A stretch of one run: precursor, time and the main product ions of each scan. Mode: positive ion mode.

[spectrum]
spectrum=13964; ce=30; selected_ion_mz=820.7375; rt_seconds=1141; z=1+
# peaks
> 72.0984 29
> 82.8850 34
> 92.1056 27
> 138.8541 27
> 194.1680 29
> 294.8676 30
> 302.7979 100
> 621.7206 35
> 703.0992 37

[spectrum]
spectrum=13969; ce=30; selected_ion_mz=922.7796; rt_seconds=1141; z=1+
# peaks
> 103.0582 20
> 107.0377 23
> 109.1014 21
> 184.0731 50
> 232.1831 28
> 302.7968 100
> 334.7186 25
> 691.8129 28
> 702.2748 23
> 780.2346 24
> 858.3035 25

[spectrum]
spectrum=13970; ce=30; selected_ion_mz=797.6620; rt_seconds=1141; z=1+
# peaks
> 56.0008 40
> 84.0455 43
> 103.1054 42
> 109.1014 38
> 135.9986 44
> 264.2759 41
> 293.3665 44
> 302.7809 63
> 302.8011 100
> 307.7466 38
> 370.7807 44
> 452.2150 43
> 453.0913 44
> 515.4072 51
> 521.4562 93
> 702.1168 70
> 731.4425 48
> 767.2162 40

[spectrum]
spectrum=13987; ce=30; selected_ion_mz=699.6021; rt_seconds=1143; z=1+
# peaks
> 85.0669 20
> 105.0700 29
> 115.0855 23
> 166.8150 22
> 204.2128 26
> 213.0033 24
> 246.7924 20
> 302.7878 100
> 302.8057 39
> 337.2887 21
> 358.3068 47
> 384.3251 72
> 400.3183 44
> 401.3536 26

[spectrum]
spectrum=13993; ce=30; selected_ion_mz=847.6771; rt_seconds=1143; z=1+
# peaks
> 62.0727 16
> 145.8993 13
> 159.8752 13
> 161.9243 13
> 184.0727 79
> 210.9465 100
> 210.9591 42
> 302.7848 37
> 432.6824 15
> 451.2217 13
> 495.0606 14
> 550.2008 14
> 845.5808 15
> 847.6809 24

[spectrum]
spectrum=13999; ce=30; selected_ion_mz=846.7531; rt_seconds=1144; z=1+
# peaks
> 184.0730 100
> 206.0448 6
> 302.7896 33
> 353.1088 7
> 493.3495 7
> 500.9730 7
> 511.3900 8
> 562.2543 7

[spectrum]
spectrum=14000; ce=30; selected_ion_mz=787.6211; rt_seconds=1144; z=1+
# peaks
> 55.9237 10
> 63.9696 9
> 104.9349 10
> 184.0731 100
> 234.2414 11
> 267.2618 10
> 302.7817 48
> 302.8033 29
> 459.4641 10
> 713.5012 17
> 713.5709 18
> 718.7371 10

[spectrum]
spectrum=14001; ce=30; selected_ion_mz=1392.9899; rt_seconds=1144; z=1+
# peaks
> 100.0319 32
> 109.1015 38
> 120.1021 32
> 121.1010 33
> 123.1171 37
> 131.0937 30
> 135.1169 34
> 159.8637 34
> 256.9489 34
> 265.2516 46
> 302.7974 100
> 371.9789 32
> 447.3454 35
> 498.1036 35
> 549.4863 90
> 575.5014 91
> 628.7950 33
> 674.4465 37
> 701.9317 68

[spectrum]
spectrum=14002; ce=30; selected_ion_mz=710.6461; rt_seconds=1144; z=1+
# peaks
> 51.9440 40
> 65.0039 46
> 78.1081 44
> 89.9757 52
> 92.0225 47
> 98.8556 45
> 144.0260 41
> 172.8873 41
> 242.7848 50
> 302.7818 100
> 302.8038 91
> 399.8583 54
> 473.0690 54
> 487.1043 58
> 542.8778 57
> 590.2358 50
> 632.9558 52
> 701.8334 53

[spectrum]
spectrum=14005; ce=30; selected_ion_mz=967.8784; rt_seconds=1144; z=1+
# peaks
> 137.8974 10
> 139.8577 9
> 184.0731 98
> 186.9142 11
> 223.8760 11
> 302.7798 36
> 302.8015 46
> 355.2991 24
> 384.3249 100
> 386.3408 38
> 399.2347 10
> 401.3504 28
> 447.3659 12
> 502.7187 11
> 716.5332 23

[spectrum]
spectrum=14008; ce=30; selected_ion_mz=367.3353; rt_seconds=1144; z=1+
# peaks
> 76.9597 16
> 92.8861 17
> 159.1164 21
> 211.9554 19
> 211.9674 100
> 211.9818 41
> 230.2330 17
> 302.7889 36
> 302.8069 21
> 315.0623 18
> 367.3347 69

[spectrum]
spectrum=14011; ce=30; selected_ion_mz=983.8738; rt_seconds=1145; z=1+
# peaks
> 105.0700 5
> 131.0852 6
> 302.7834 7
> 355.2991 11
> 367.2980 5
> 384.3252 100
> 401.3519 34

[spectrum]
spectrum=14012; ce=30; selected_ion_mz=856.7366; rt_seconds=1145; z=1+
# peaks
> 69.0706 39
> 71.0977 37
> 77.0841 43
> 81.0704 60
> 95.0858 76
> 113.9725 45
> 154.9004 47
> 184.0731 76
> 212.7704 45
> 238.2942 48
> 249.7182 50
> 291.2050 46
> 302.8008 100
> 495.6064 53
> 504.4839 46
> 580.1039 48
> 668.9962 52
> 702.7914 67
> 756.2251 56

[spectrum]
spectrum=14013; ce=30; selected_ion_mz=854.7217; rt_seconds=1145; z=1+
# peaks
> 63.9381 27
> 71.0860 56
> 95.0856 33
> 104.9816 35
> 109.1011 35
> 301.9868 33
> 302.7997 100
> 430.8673 34
> 478.0723 32
> 509.4554 83
> 704.2679 65
> 739.6846 32
> 817.2748 32

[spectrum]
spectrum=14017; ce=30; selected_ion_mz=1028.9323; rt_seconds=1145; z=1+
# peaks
> 144.0522 6
> 159.8329 8
> 211.9517 22
> 211.9646 22
> 302.7915 14
> 313.7254 6
> 355.2979 10
> 363.3837 6
> 384.3253 100
> 401.3521 43
> 573.3302 6
> 574.4404 6
> 583.9504 5
> 774.3646 6
> 914.2202 6

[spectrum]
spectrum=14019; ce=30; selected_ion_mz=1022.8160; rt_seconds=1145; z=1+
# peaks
> 87.9082 22
> 173.8014 23
> 302.7969 100
> 360.0888 25
> 391.0311 25
> 505.1794 32
> 532.3478 26
> 970.7703 35

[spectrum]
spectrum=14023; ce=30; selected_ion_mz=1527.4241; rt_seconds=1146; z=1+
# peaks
> 106.6563 32
> 112.0827 36
> 113.8764 39
> 130.4547 33
> 182.3039 37
> 242.1407 36
> 302.7827 100
> 302.8037 66
> 413.3451 35
> 445.4228 38
> 497.2998 37
> 502.3265 39
> 655.9160 39
> 659.3012 39
> 702.0797 40
> 1074.8915 45
> 1109.8558 38
> 1453.8823 38

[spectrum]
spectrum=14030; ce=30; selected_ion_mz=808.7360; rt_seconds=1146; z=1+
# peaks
> 60.0814 100
> 63.8865 7
> 159.8060 8
> 181.8809 9
> 184.0730 25
> 302.7948 63
> 334.3285 8
> 458.9591 9
> 528.4754 10
> 690.3470 10
> 714.1295 22
> 714.1971 11
> 719.5299 8
> 786.7631 9

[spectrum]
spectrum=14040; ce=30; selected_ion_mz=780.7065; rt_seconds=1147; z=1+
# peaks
> 165.1776 24
> 180.2178 21
> 184.0732 35
> 187.8752 24
> 221.0602 24
> 234.8935 22
> 275.8447 24
> 302.7963 100
> 536.4680 24
> 693.3485 23
> 702.2895 38

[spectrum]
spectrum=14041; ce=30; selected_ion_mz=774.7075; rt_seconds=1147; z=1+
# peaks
> 70.0532 4
> 71.0809 5
> 74.0969 100
> 121.8478 5
> 184.0730 14
> 245.1248 4
> 302.7988 15
> 384.3256 18
> 401.3507 5
> 485.6818 4
> 512.9990 5
> 517.0229 4
> 702.5362 5
> 722.0264 4

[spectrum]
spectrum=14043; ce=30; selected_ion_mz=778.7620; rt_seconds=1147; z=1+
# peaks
> 59.9564 8
> 95.0860 9
> 98.9847 9
> 193.8630 10
> 213.9340 9
> 214.0262 10
> 264.7192 10
> 266.2838 31
> 284.2943 39
> 302.3043 11
> 302.7881 48
> 307.1362 9
> 348.7809 9
> 355.2447 8
> 504.5124 15
> 522.5238 100

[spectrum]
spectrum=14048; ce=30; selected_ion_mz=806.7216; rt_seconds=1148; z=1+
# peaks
> 71.9638 33
> 95.0169 36
> 142.1163 41
> 184.0733 63
> 185.0754 40
> 285.2990 42
> 302.7819 81
> 302.8021 81
> 523.5274 85
> 524.5320 100
> 702.5782 74

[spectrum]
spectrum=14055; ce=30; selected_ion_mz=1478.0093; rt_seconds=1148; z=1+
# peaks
> 109.1014 55
> 119.0857 52
> 121.1012 71
> 132.9019 31
> 133.1012 34
> 135.1166 38
> 159.8843 30
> 302.7987 75
> 304.7657 28
> 305.8484 33
> 330.3801 34
> 601.5176 100
> 779.8269 36
> 899.0250 38
> 1088.1083 33
> 1196.7537 41

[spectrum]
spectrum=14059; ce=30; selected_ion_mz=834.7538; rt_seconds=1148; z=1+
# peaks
> 60.0814 100
> 112.1072 11
> 161.9430 10
> 168.2090 8
> 184.0728 10
> 189.8455 9
> 223.7598 9
> 302.7833 17
> 302.8033 23
> 313.6858 10
> 319.3570 9
> 366.6747 10
> 420.6514 9
> 609.1380 10

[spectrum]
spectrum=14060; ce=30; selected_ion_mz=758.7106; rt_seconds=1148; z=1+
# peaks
> 74.0969 100
> 94.0158 6
> 167.0554 10
> 184.0733 29
> 274.0284 6
> 299.0616 12
> 302.7946 36
> 328.9461 7
> 384.3238 11
> 386.3397 12
> 420.1659 6
> 633.1951 7
> 638.2953 8
> 642.2184 6
> 644.0564 8
> 702.9929 8
> 752.5330 6

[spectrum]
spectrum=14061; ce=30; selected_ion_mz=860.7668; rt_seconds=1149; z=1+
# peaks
> 60.0814 100
> 125.1002 14
> 184.0729 69
> 202.9306 11
> 245.2154 13
> 302.7789 23
> 302.7996 40
> 318.8037 12
> 702.5982 24

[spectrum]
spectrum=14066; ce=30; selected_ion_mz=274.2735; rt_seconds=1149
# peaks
> 62.0509 4
> 76.9794 2
> 87.9762 2
> 89.0573 2
> 99.8606 2
> 108.9832 2
> 115.1325 2
> 140.8506 2
> 256.2624 3
> 274.2735 100

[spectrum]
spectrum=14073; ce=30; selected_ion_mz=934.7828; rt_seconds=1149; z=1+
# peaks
> 257.0725 19
> 282.7580 20
> 302.7943 100
> 381.8734 22
> 503.8941 20
> 642.2125 20
> 695.4921 23
> 702.7924 26
> 807.5424 20

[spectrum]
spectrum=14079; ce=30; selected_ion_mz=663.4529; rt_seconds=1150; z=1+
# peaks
> 100.1122 35
> 106.0750 6
> 226.1342 7
> 302.7973 21
> 331.1447 8
> 364.3563 25
> 381.3827 100
> 439.2018 14
> 473.6631 9
> 495.2656 56
> 636.2005 8

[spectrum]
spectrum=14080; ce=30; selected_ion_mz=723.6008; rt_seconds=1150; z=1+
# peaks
> 64.9681 4
> 126.0535 6
> 128.9169 5
> 150.9406 5
> 229.1335 5
> 302.7815 11
> 302.8025 11
> 354.0656 5
> 490.2845 6
> 495.2645 21
> 551.3267 11
> 723.5988 100

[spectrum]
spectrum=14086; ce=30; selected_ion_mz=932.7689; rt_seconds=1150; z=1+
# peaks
> 67.0548 37
> 81.0704 39
> 97.1012 30
> 118.8910 29
> 228.7522 30
> 280.8556 27
> 296.9391 26
> 302.7777 57
> 302.7997 100
> 325.2707 33
> 602.3585 32
> 602.4390 30
> 631.5624 30
> 703.8130 32
> 784.8903 27

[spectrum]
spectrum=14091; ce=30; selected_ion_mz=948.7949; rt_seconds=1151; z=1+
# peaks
> 74.0969 26
> 107.9458 18
> 173.9182 20
> 184.0738 16
> 194.0289 20
> 270.2570 19
> 302.7760 39
> 302.7962 100
> 332.9577 20
> 370.3405 19
> 381.3814 21
> 452.9908 22
> 583.8583 19
> 703.7998 25
> 750.6945 20
> 926.1030 21

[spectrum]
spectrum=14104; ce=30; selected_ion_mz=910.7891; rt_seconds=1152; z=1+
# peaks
> 167.9819 24
> 198.2345 23
> 302.7767 34
> 302.7979 100
> 373.3190 24
> 525.8793 26
> 703.2242 40

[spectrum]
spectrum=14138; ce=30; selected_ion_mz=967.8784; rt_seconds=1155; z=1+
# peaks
> 72.0744 7
> 82.0026 8
> 86.0969 8
> 114.0267 8
> 120.9260 7
> 181.1718 8
> 184.0732 53
> 218.8544 8
> 296.8702 7
> 302.7789 16
> 302.7998 26
> 348.0093 8
> 355.2990 8
> 384.3254 100
> 386.3407 38
> 392.2518 9
> 401.3499 21
> 512.0375 9
> 522.3691 8
> 701.8736 14
> 779.0902 10

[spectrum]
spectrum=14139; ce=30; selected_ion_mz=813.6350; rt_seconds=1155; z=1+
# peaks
> 80.1144 11
> 159.8911 14
> 184.0729 100
> 185.9327 10
> 223.7620 13
> 302.7865 48
> 701.5085 17

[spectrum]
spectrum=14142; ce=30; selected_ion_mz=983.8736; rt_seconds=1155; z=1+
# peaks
> 105.0700 5
> 131.0855 6
> 302.7964 9
> 355.2984 13
> 367.2981 6
> 384.3253 100
> 401.3520 29

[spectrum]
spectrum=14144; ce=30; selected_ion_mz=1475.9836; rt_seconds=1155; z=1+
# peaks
> 109.1013 8
> 121.1009 6
> 144.0431 4
> 159.8936 4
> 175.1489 4
> 176.9920 9
> 187.2302 4
> 256.9584 18
> 265.2520 9
> 274.9686 100
> 302.7985 17
> 319.8116 4
> 332.7098 4
> 468.4012 5
> 469.1317 5
> 601.5176 57
> 673.6931 5
> 703.3231 6
> 1085.5636 5

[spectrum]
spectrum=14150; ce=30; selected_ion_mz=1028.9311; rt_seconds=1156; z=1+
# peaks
> 72.8826 5
> 150.9412 6
> 155.1597 5
> 212.1774 4
> 265.1450 5
> 302.7844 15
> 355.3001 10
> 384.3254 100
> 401.3512 31
> 676.7639 7
> 701.8102 10

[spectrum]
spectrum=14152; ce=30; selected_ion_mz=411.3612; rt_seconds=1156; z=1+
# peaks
> 64.9886 3
> 81.0701 6
> 104.0260 3
> 213.7921 4
> 236.2508 3
> 238.9712 3
> 274.1167 4
> 302.7935 7
> 411.3613 100

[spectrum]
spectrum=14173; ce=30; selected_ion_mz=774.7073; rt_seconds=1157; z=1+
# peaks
> 59.0859 4
> 72.9382 4
> 74.0969 100
> 97.8951 4
> 142.9530 5
> 184.0729 16
> 279.2780 4
> 302.7827 12
> 302.8019 8
> 326.1688 5
> 384.3260 19
> 401.3523 7
> 514.9681 5
> 529.8401 5
> 532.3686 5
> 535.5804 6
> 550.7748 5
> 701.7344 5
> 739.0014 5
> 743.2535 4

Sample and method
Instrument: Thermo Q Exactive HF-X Orbitrap
Run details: run type: pooled QC; method: data-dependent MS2, positive mode; chromatography: Reversed phase; Thermo Accucore C30 (150 x 2.1mm,2.6um); material: Hep3B Cells
Title: Hep3B PNPLA3 wild type and PNPLA3(I148M) lipidomics
